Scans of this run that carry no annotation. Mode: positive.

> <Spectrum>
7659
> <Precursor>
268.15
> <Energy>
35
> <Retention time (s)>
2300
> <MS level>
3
212.025 : 1000 / 252.176 : 51

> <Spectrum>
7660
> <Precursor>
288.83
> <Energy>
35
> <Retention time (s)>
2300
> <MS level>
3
127.144 : 268 / 135.060 : 258 / 157.830 : 360 / 175.201 : 484 / 199.287 : 117 / 223.261 : 255 / 224.726 : 220 / 253.045 : 1000 / 271.170 : 883 / 272.332 : 127

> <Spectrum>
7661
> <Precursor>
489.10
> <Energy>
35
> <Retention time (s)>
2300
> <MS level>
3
164.961 : 53 / 183.131 : 173 / 201.105 : 49 / 263.221 : 119 / 291.230 : 312 / 309.153 : 1000 / 314.826 : 46 / 327.221 : 390 / 344.901 : 65 / 381.097 : 47
417.341 : 128 / 435.246 : 83 / 441.415 : 63 / 446.323 : 55 / 453.135 : 220 / 461.398 : 62 / 471.381 : 171

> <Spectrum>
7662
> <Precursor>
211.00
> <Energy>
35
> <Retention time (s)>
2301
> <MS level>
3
170.069 : 41 / 178.980 : 1000

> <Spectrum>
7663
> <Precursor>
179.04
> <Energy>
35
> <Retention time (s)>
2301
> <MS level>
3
122.993 : 383 / 133.000 : 185 / 137.054 : 44 / 147.068 : 408 / 147.890 : 70 / 151.011 : 1000 / 161.092 : 261 / 164.022 : 50

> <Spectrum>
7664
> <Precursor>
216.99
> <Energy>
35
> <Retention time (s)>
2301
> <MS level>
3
143.973 : 223 / 145.013 : 1000 / 171.117 : 54

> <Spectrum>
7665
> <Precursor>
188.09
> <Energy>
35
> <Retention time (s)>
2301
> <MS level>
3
141.980 : 90 / 170.082 : 1000

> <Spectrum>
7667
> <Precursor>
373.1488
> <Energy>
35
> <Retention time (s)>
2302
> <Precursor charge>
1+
179.060 : 283 / 193.079 : 77 / 211.000 : 1000 / 355.176 : 53

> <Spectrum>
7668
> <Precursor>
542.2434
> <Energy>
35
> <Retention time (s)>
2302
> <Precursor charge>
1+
362.978 : 44 / 412.767 : 42 / 452.518 : 83 / 488.558 : 68 / 489.171 : 565 / 506.341 : 156 / 507.161 : 1000 / 524.304 : 351 / 525.136 : 54 / 532.989 : 70

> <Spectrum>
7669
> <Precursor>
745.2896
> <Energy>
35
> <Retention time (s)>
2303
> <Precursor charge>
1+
334.353 : 216 / 367.309 : 227 / 375.455 : 97 / 415.441 : 131 / 493.503 : 190 / 509.350 : 215 / 510.035 : 77 / 520.129 : 180 / 557.188 : 146 / 583.051 : 522
587.220 : 292 / 612.804 : 48 / 621.157 : 98 / 625.360 : 190 / 655.631 : 72 / 659.415 : 98 / 673.310 : 107 / 685.724 : 288 / 691.393 : 473 / 699.651 : 107
709.025 : 384 / 718.474 : 284 / 727.362 : 1000 / 731.602 : 788 / 734.285 : 451 / 735.900 : 107

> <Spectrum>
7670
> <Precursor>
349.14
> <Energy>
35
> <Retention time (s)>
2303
331.191 : 1000

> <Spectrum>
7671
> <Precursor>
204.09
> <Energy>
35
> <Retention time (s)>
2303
95.961 : 199 / 113.958 : 611 / 125.942 : 220 / 137.967 : 263 / 143.974 : 133 / 149.923 : 85 / 156.002 : 179 / 167.965 : 1000 / 186.077 : 384

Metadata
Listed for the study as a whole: food metagenome, blank sample
Instrument: LTQ-FT (Thermo Fisher Scientific)
This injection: food: Honey; organism: food metagenome
Dataset: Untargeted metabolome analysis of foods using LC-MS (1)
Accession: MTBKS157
